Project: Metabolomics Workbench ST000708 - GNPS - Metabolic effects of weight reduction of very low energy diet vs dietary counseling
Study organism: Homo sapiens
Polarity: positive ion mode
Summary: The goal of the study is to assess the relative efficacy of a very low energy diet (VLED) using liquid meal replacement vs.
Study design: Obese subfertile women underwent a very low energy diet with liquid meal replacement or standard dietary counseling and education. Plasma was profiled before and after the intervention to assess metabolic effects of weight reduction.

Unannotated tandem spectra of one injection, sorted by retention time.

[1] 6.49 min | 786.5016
peak_mz <- c(184.0729, 185.0758, 186.0773, 784.0803, 124.9997)
height <- c(100, 49, 23, 14, 5)

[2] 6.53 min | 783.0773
peak_mz <- c(184.0731, 185.0763, 783.0727)
height <- c(100, 9, 5)

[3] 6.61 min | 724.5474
peak_mz <- c(361.2739, 364.2606, 583.5084, 484.2841, 266.2848, 203.1796, 706.5182, 279.2707)
height <- c(100, 65, 30, 8, 6, 5, 5, 4)

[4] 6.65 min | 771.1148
peak_mz <- c(184.0737, 185.0759, 186.0758, 760.5959, 760.5667, 761.5919)
height <- c(100, 31, 18, 8, 7, 5)

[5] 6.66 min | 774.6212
peak_mz <- c(385.2742, 184.0726, 390.2765, 633.5220, 185.0742, 186.0774, 508.2800, 756.5392)
height <- c(100, 60, 54, 29, 19, 7, 6, 5)

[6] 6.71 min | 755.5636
peak_mz <- c(614.5236, 696.5295, 572.5403, 184.0728, 696.5098, 370.3489, 613.5314)
height <- c(100, 42, 31, 16, 14, 8, 6)

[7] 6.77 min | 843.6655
peak_mz <- c(760.5835, 184.0721)
height <- c(100, 11)

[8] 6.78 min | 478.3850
peak_mz <- c(88.1124, 395.2093, 443.3669, 223.0817)
height <- c(100, 14, 11, 5)

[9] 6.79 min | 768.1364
peak_mz <- c(184.0727, 627.5331, 766.1501)
height <- c(100, 89, 4)

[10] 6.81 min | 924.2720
peak_mz <- c(924.2615, 355.0697, 429.0862, 371.0968, 445.1156, 889.2157, 281.0500, 593.1666, 341.0143, 837.6092, 889.2458, 415.0331, 782.5704, 355.0906)
height <- c(100, 51, 40, 32, 26, 25, 18, 16, 15, 11, 10, 8, 7, 7)

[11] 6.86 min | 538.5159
peak_mz <- c(520.5121, 264.2698, 236.2375, 538.5198, 281.0528, 283.0477, 502.4958, 282.2798, 282.0511, 417.0320, 521.1326, 505.0993, 252.2680)
height <- c(100, 52, 23, 20, 12, 11, 9, 7, 6, 6, 5, 4, 4)

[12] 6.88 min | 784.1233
peak_mz <- c(184.0730)
height <- c(100)

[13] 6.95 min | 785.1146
peak_mz <- c(184.0728, 185.0728, 782.5632, 783.5545, 761.5884)
height <- c(100, 11, 7, 6, 6)

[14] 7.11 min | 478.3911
peak_mz <- c(88.1131, 478.3930)
height <- c(100, 81)

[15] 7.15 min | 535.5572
peak_mz <- c(265.2722, 264.2687, 517.5192, 283.2820, 282.2793, 252.2686, 505.5176, 253.2707)
height <- c(100, 89, 25, 14, 11, 9, 8, 7)

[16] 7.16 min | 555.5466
peak_mz <- c(537.5307, 265.2712, 266.2758, 555.5470, 264.2670, 535.5295, 519.5239, 253.2717, 507.5258, 517.5129, 267.2727, 535.5466, 284.2864)
height <- c(100, 30, 29, 17, 14, 9, 9, 7, 6, 5, 5, 5, 4)

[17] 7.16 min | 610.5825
peak_mz <- c(610.5863, 575.4976, 593.5004, 59.0629, 338.2781, 312.2663, 339.2823, 369.3510, 573.4805, 311.2623, 592.5768, 355.0655, 313.2733, 534.5303)
height <- c(100, 51, 13, 13, 10, 7, 5, 5, 4, 4, 3, 3, 3, 3)

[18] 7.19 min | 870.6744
peak_mz <- c(812.6191, 870.6650, 184.0741)
height <- c(100, 37, 11)

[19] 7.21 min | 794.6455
peak_mz <- c(184.0734, 653.5521, 792.0751, 526.3316)
height <- c(100, 72, 6, 5)

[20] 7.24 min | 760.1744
peak_mz <- c(184.0731, 185.0759)
height <- c(100, 10)

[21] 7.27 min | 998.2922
peak_mz <- c(998.2959, 371.1032, 355.0702, 429.0899, 445.1236, 503.1107, 281.0548, 341.0193, 223.0635, 519.1376, 963.2458, 963.3015, 963.2206, 947.2581)
height <- c(100, 18, 16, 14, 13, 8, 7, 6, 4, 4, 4, 3, 3, 2)

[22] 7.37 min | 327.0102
peak_mz <- c(98.9858, 327.0113, 174.9934, 250.9998, 215.0243, 233.0293, 152.0577, 228.0950, 153.0706, 80.9776)
height <- c(100, 85, 66, 58, 18, 13, 13, 8, 6, 5)

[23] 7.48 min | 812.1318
peak_mz <- c(184.0728, 812.1297, 185.0767)
height <- c(100, 15, 6)

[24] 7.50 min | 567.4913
peak_mz <- c(549.4862, 567.4833, 549.5413, 311.2665, 313.2771, 237.2447, 339.2898, 549.5751, 83.0885, 285.2452, 254.2414, 137.1339)
height <- c(100, 54, 43, 16, 12, 11, 9, 7, 5, 5, 5, 5)

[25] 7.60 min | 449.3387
peak_mz <- c(419.3126, 59.0641, 410.3044, 162.9456, 420.3112, 431.3622, 262.2608, 366.2217)
height <- c(100, 21, 21, 20, 12, 6, 6, 5)

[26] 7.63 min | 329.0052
peak_mz <- c(98.9853, 329.0073, 174.9928, 252.9985, 251.0011, 176.9914, 80.9730)
height <- c(100, 79, 43, 35, 22, 21, 5)

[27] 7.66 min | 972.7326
peak_mz <- c(972.7410, 954.7300, 630.6191, 648.6323, 264.2659, 612.6105, 954.8060, 792.6867)
height <- c(100, 72, 71, 17, 10, 9, 4, 4)

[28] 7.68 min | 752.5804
peak_mz <- c(369.3484, 709.5043, 361.2700, 611.5133, 551.4896, 392.2959, 236.2387, 88.1118, 572.6046, 750.1680, 287.2785, 709.5226, 484.2745, 89.1140)
height <- c(100, 70, 39, 35, 34, 30, 29, 26, 26, 15, 12, 10, 8, 7)

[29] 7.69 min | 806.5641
peak_mz <- c(806.5746, 184.0720, 777.1035, 748.6238, 623.5176, 665.5871, 387.2776, 604.5980, 747.4924, 386.2816, 586.6052, 418.3031, 747.5133, 601.5279)
height <- c(100, 12, 5, 4, 3, 3, 3, 3, 2, 2, 2, 2, 1, 1)

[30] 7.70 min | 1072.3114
peak_mz <- c(1072.3107, 355.0707, 371.1018, 1037.2714, 445.1186, 429.0827, 341.0224, 281.0528, 503.1114, 1037.2239, 415.0289, 207.0289, 799.1721, 519.1418)
height <- c(100, 13, 12, 8, 8, 7, 5, 4, 3, 2, 2, 2, 2, 1)

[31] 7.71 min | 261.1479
peak_mz <- c(98.9771, 160.0065, 140.0101, 201.0651, 244.1372, 202.1202, 160.0327, 159.0325, 141.0296, 261.1503, 181.1690, 159.0014, 141.0086, 141.0443)
height <- c(100, 44, 33, 33, 16, 14, 13, 13, 12, 11, 9, 8, 8, 6)

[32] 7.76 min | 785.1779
peak_mz <- c(184.0723, 767.6590, 604.5798, 605.5808, 726.5279, 605.6196, 584.5792)
height <- c(100, 24, 7, 6, 5, 4, 4)

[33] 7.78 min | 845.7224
peak_mz <- c(787.6688, 184.0740)
height <- c(100, 17)

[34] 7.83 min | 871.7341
peak_mz <- c(813.6837, 184.0731, 812.5701, 811.6616)
height <- c(100, 13, 10, 6)

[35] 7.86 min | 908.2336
peak_mz <- c(908.2363, 371.1001, 355.0697, 445.1214, 429.0912, 850.6716, 341.0168, 281.0495, 266.9977, 503.1072, 848.6284, 297.0834, 223.0574, 878.1059)
height <- c(100, 16, 15, 13, 9, 8, 6, 4, 3, 2, 1, 1, 1, 1)

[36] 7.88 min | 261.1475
peak_mz <- c(98.9759, 160.0014, 159.0346, 201.0683, 141.0393, 219.0893, 99.9782, 140.0073, 160.0389, 158.9979, 226.1545, 139.9956)
height <- c(100, 36, 36, 31, 17, 16, 16, 13, 9, 9, 5, 4)

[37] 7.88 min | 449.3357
peak_mz <- c(449.3323, 59.0616, 419.3234, 420.3125, 350.3350, 343.0331, 366.1979)
height <- c(100, 70, 55, 30, 14, 9, 5)

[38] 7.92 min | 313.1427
peak_mz <- c(149.0244, 91.0555, 205.0878, 313.1389, 71.0895, 257.2476, 85.1061)
height <- c(100, 86, 42, 19, 10, 7, 6)

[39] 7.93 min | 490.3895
peak_mz <- c(490.3837, 100.1127, 83.0845, 55.0717, 371.2532)
height <- c(100, 55, 10, 8, 5)

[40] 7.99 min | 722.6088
peak_mz <- c(369.3488, 722.6017, 669.5546, 687.5743, 301.2152)
height <- c(100, 33, 26, 11, 5)

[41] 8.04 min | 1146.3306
peak_mz <- c(1146.3257, 1111.2898, 355.0696, 371.1012, 429.0876, 445.1185, 281.0503, 503.1063, 341.0172, 519.1422, 266.9991, 577.1352, 1095.2574, 1142.6661)
height <- c(100, 12, 12, 11, 11, 9, 4, 3, 3, 2, 1, 1, 1, 1)

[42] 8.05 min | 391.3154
peak_mz <- c(149.0233, 167.0340, 279.1581)
height <- c(100, 12, 7)

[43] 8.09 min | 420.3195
peak_mz <- c(420.3227, 411.3106, 325.0392, 149.0249, 313.0164, 150.0283, 162.9407, 411.3338, 264.2653, 337.1608, 266.9646, 403.3731, 275.1562, 135.1232)
height <- c(100, 17, 12, 10, 10, 8, 8, 7, 7, 5, 5, 4, 3, 3)

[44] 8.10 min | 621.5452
peak_mz <- c(603.5878, 621.5492, 603.5357, 339.2915, 262.2521, 263.2575, 265.2648, 585.5723, 250.2530)
height <- c(100, 80, 61, 32, 23, 15, 5, 5, 4)

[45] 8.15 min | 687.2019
peak_mz <- c(687.1960, 369.3449, 431.0890, 432.0699, 342.0457, 343.0332, 605.4999, 341.0178, 430.0914, 432.0987, 344.0093, 357.0642, 355.0706, 344.0307)
height <- c(100, 9, 8, 6, 6, 5, 5, 5, 5, 4, 4, 3, 3, 2)

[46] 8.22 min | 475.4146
peak_mz <- c(419.3525, 149.0588, 107.0508, 167.0726, 163.1158, 205.1282, 440.3769, 363.1703, 166.1150)
height <- c(100, 69, 43, 38, 18, 12, 6, 5, 5)

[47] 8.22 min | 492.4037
peak_mz <- c(475.4171, 102.1283, 419.3519, 149.0598, 107.0482, 363.1713, 167.0696, 475.3066, 307.1154, 419.2428, 205.1149, 163.1102, 475.3288, 251.0433)
height <- c(100, 95, 94, 79, 39, 36, 34, 29, 20, 20, 15, 14, 13, 11)

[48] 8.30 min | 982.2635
peak_mz <- c(982.2560, 371.1021, 355.0704, 445.1202, 429.0945, 281.0541, 341.0155, 519.1426, 266.9993, 326.9626, 297.0816, 503.1035, 979.0933)
height <- c(100, 15, 14, 11, 8, 5, 4, 2, 2, 1, 1, 1, 1)

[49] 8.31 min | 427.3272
peak_mz <- c(427.3272, 418.3280, 162.9472, 264.2669, 222.0183, 185.1165, 410.2756, 264.2860, 295.2136, 344.9913, 203.1218, 222.0407, 185.1360, 162.9605)
height <- c(100, 25, 11, 9, 7, 6, 5, 4, 4, 4, 3, 2, 2, 2)

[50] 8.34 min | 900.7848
peak_mz <- c(900.7925, 841.6094, 629.4778, 603.4620, 573.4906, 865.6913, 293.2163, 184.0728, 717.6212, 695.6361, 883.6989, 840.6967, 717.5923, 611.4728)
height <- c(100, 62, 31, 27, 22, 9, 8, 7, 6, 6, 6, 6, 4, 4)

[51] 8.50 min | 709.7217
peak_mz <- c(709.7240, 88.1128, 604.6059, 264.2682, 622.6002, 236.2350)
height <- c(100, 24, 19, 6, 4, 1)

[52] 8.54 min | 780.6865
peak_mz <- c(780.6837, 721.4755, 597.4866, 100.1121, 481.3937, 745.6209, 351.1846, 507.4033, 577.5136, 763.6284, 575.4999, 184.0721, 591.5228, 605.5591)
height <- c(100, 15, 11, 7, 5, 5, 4, 3, 3, 3, 3, 3, 2, 2)

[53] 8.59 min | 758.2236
peak_mz <- c(758.2234, 281.0516, 503.1072, 429.0872, 341.0197, 184.0721, 415.0375, 355.0689, 221.0841, 147.0671, 326.9641, 207.0311, 266.9996)
height <- c(100, 18, 13, 10, 8, 5, 5, 5, 3, 2, 2, 2, 1)

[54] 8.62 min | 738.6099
peak_mz <- c(369.3529, 703.5870, 580.5408, 703.5595, 439.3470, 161.1307, 88.1127, 651.6642, 721.5756, 367.3260, 433.2908, 633.6147, 721.6085, 102.1287)
height <- c(100, 18, 10, 8, 8, 8, 7, 7, 6, 6, 6, 6, 5, 5)

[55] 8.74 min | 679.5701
peak_mz <- c(369.3531, 679.5719, 293.2132, 311.2242, 644.5685)
height <- c(100, 39, 22, 16, 6)

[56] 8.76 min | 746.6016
peak_mz <- c(746.5944, 369.3537, 686.5675, 184.0710, 161.1298, 605.5449, 317.2347, 339.2954, 287.2760, 729.5585, 137.1296, 318.2235, 686.6048, 239.0562)
height <- c(100, 24, 16, 14, 5, 5, 4, 4, 3, 3, 3, 2, 2, 2)

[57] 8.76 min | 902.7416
peak_mz <- c(902.7336, 629.4788, 575.5014, 605.4807, 867.7185, 885.7167, 603.4585, 577.5219, 549.4929, 293.2104, 631.4899, 843.6065, 577.5021, 899.8397)
height <- c(100, 23, 12, 10, 7, 6, 5, 3, 3, 3, 3, 2, 2, 2)

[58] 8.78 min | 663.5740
peak_mz <- c(663.5703, 645.6381, 369.3530, 645.5606, 551.3268, 607.3928, 549.4675, 627.6387, 495.2623, 262.2536, 263.2573, 563.4785, 477.4470, 365.3283)
height <- c(100, 26, 17, 10, 6, 5, 5, 5, 4, 4, 4, 3, 3, 2)

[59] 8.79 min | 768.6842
peak_mz <- c(768.6802, 88.1124, 495.4045, 467.3737, 579.5338, 184.0760, 282.2793, 310.3102, 89.1151)
height <- c(100, 12, 8, 7, 7, 2, 1, 1, 1)

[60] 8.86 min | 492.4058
peak_mz <- c(102.1277, 475.2981, 363.1750, 419.2320, 391.2804)
height <- c(100, 22, 22, 13, 6)

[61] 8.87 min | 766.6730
peak_mz <- c(88.1125, 672.6231, 184.0739, 764.1226, 725.5502, 447.3387, 689.4915, 102.1287, 672.6454, 434.3779, 672.6083, 581.5362)
height <- c(100, 46, 37, 19, 18, 14, 13, 13, 11, 11, 9, 8)

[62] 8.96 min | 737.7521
peak_mz <- c(737.7443, 702.5859, 88.1152, 632.6415, 720.5228, 438.3682, 431.2818, 432.2945, 178.9986, 491.4119, 494.4746, 437.3531, 720.5740, 720.6053)
height <- c(100, 50, 29, 29, 22, 16, 14, 13, 10, 9, 8, 7, 7, 7)

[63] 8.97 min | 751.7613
peak_mz <- c(751.7698, 88.1132, 634.6675, 646.6451, 632.6299, 652.6634, 102.1278, 710.3682, 383.2526, 652.6385, 264.2799, 646.6838, 716.6088, 716.7183)
height <- c(100, 31, 30, 21, 16, 15, 8, 7, 7, 7, 6, 5, 2, 2)

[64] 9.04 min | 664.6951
peak_mz <- c(646.6506, 278.2846, 628.6348, 264.2674, 296.2960)
height <- c(100, 31, 11, 7, 4)

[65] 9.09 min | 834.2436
peak_mz <- c(834.2443, 357.0689, 817.6990, 356.0717, 505.1288, 184.0741, 355.0637, 523.4730, 281.0576, 589.4777, 561.4446, 415.0207, 341.0192, 817.6672)
height <- c(100, 12, 8, 8, 7, 7, 6, 5, 4, 4, 4, 4, 3, 3)

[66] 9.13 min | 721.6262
peak_mz <- c(580.5518, 369.3521, 370.3530, 580.5278, 451.2160, 704.5928, 59.0633, 579.5277, 689.5429, 581.8064, 704.6597, 686.6125, 580.5784, 184.0706)
height <- c(100, 90, 73, 61, 61, 48, 46, 16, 16, 15, 11, 11, 10, 9)

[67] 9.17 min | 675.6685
peak_mz <- c(640.6290, 360.3522, 675.6667)
height <- c(100, 25, 11)

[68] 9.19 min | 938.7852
peak_mz <- c(903.7458, 938.7778, 601.5198, 575.5056, 621.4851, 603.5330, 623.5038, 577.5160)
height <- c(100, 96, 42, 9, 9, 8, 8, 8)

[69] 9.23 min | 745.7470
peak_mz <- c(745.7466, 88.1133, 88.0786, 687.5717, 184.0815)
height <- c(100, 77, 9, 8, 4)

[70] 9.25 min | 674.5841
peak_mz <- c(639.6241, 359.3466)
height <- c(100, 15)

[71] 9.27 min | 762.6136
peak_mz <- c(465.3940, 680.6182, 491.4079, 573.4857, 519.4401, 545.4575, 463.3801, 745.6353, 601.5172, 547.4709, 489.3931, 575.5064, 184.0731, 517.4247)
height <- c(100, 87, 58, 54, 40, 40, 18, 13, 12, 11, 11, 11, 11, 9)

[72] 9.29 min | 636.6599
peak_mz <- c(636.6673, 618.6541, 268.3002, 368.3873, 286.3101, 634.6282)
height <- c(100, 26, 18, 6, 2, 2)

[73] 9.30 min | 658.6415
peak_mz <- c(640.6326, 658.6485, 360.3502)
height <- c(100, 34, 14)

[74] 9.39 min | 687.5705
peak_mz <- c(687.5712, 369.3523, 319.2262, 301.2155, 161.1317, 147.1163)
height <- c(100, 35, 14, 3, 2, 1)

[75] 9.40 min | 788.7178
peak_mz <- c(491.4096, 493.4269, 599.5040, 489.3944, 771.6530, 517.4241, 571.4744, 543.4414, 545.4594, 601.5173, 573.4872, 753.6398, 184.0737, 519.4428)
height <- c(100, 79, 70, 52, 51, 25, 22, 21, 21, 19, 18, 12, 9, 9)

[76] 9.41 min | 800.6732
peak_mz <- c(782.7400, 800.6708, 502.5024, 264.2674, 184.0744, 599.5085, 479.4160, 718.6080)
height <- c(100, 90, 20, 20, 6, 6, 4, 4)

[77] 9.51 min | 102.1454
peak_mz <- c(60.0478, 60.0841, 58.0678, 74.0988)
height <- c(100, 25, 12, 6)

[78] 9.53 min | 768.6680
peak_mz <- c(751.6423, 184.0723, 468.4050, 709.5092, 496.4363, 151.0740, 579.5331, 750.7306, 627.5265, 751.6677, 523.4610, 191.1053, 205.1172, 551.4832)
height <- c(100, 81, 75, 53, 44, 43, 41, 41, 40, 38, 37, 35, 29, 28)

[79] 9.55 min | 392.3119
peak_mz <- c(149.0229, 150.0261, 167.0330, 280.1622, 168.0361)
height <- c(100, 46, 11, 7, 6)

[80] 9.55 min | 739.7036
peak_mz <- c(466.3983, 440.3830, 465.3949, 578.5218, 439.3779, 550.4932, 494.4298, 552.5077, 468.4082, 493.4272, 524.4791, 522.4590, 549.4890, 467.4119)
height <- c(100, 62, 60, 47, 44, 35, 32, 25, 23, 14, 14, 14, 12, 12)

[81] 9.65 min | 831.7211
peak_mz <- c(831.7237, 814.6995, 59.0629, 625.5187, 814.6393, 534.4633, 532.4747, 184.0749, 600.5020, 814.6713, 771.6575, 177.1289, 604.5383, 573.5087)
height <- c(100, 6, 5, 4, 3, 3, 3, 3, 2, 2, 2, 2, 2, 2)

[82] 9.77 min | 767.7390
peak_mz <- c(522.4611, 550.4925, 494.4298, 468.4142, 521.4578, 496.4458, 467.4102, 578.5227, 493.4264, 549.4884, 495.4423, 524.4747, 577.5210, 523.4709)
height <- c(100, 79, 71, 62, 47, 45, 41, 40, 38, 30, 24, 19, 11, 8)

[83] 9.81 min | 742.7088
peak_mz <- c(469.4178, 468.4132, 553.5165, 552.5093, 467.4108, 497.4503, 496.4417, 440.3851, 441.3850, 581.5474, 525.4807, 495.4360, 524.4759, 439.3769)
height <- c(100, 81, 54, 33, 32, 24, 21, 19, 18, 14, 13, 9, 9, 7)

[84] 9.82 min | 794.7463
peak_mz <- c(549.4809, 523.4644, 522.4611, 495.4341, 548.4771, 521.4520, 494.4294, 577.5113, 551.4957, 520.4455, 550.4924, 576.5084, 496.4450, 497.4477)
height <- c(100, 97, 88, 75, 73, 70, 70, 60, 46, 43, 40, 37, 34, 34)

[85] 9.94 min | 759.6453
peak_mz <- c(759.6428, 184.0731, 185.0743, 503.4119)
height <- c(100, 44, 4, 3)

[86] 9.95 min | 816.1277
peak_mz <- c(184.0724, 577.4956, 573.4883, 577.5058, 184.0861, 577.5491, 575.4716, 549.5084, 519.4484, 355.0649, 549.4637, 521.4690, 124.9984)
height <- c(100, 37, 33, 21, 18, 16, 16, 10, 10, 8, 5, 5, 5)

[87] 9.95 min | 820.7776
peak_mz <- c(547.4667, 575.4983, 523.4678, 549.4835, 521.4540, 546.4612, 525.4783, 524.4755, 574.4916, 803.7055, 522.4595, 577.5126, 548.4758, 603.5237)
height <- c(100, 92, 70, 59, 58, 57, 50, 49, 45, 44, 43, 30, 23, 22)

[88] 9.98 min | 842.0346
peak_mz <- c(811.6712, 495.4370, 88.1206, 549.4930)
height <- c(100, 23, 20, 16)

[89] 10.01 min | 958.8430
peak_mz <- c(876.7155, 958.8450, 875.7121, 940.8398, 900.7038)
height <- c(100, 24, 8, 5, 4)

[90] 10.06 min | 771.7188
peak_mz <- c(771.7187, 497.4457, 498.4509, 525.4781, 496.4458, 526.4828, 554.5153, 524.4768, 553.5098, 495.4394, 552.5021, 582.5513, 523.4708, 469.4207)
height <- c(100, 25, 18, 16, 14, 12, 11, 10, 9, 5, 4, 3, 3, 3)

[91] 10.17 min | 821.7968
peak_mz <- c(548.4753, 524.4753, 576.5062, 523.4719, 547.4716, 575.5027, 550.4909, 522.4598, 521.4563, 549.4869, 578.5217, 604.5360, 552.5057, 804.7126)
height <- c(100, 90, 83, 54, 53, 37, 36, 33, 18, 18, 18, 9, 8, 8)
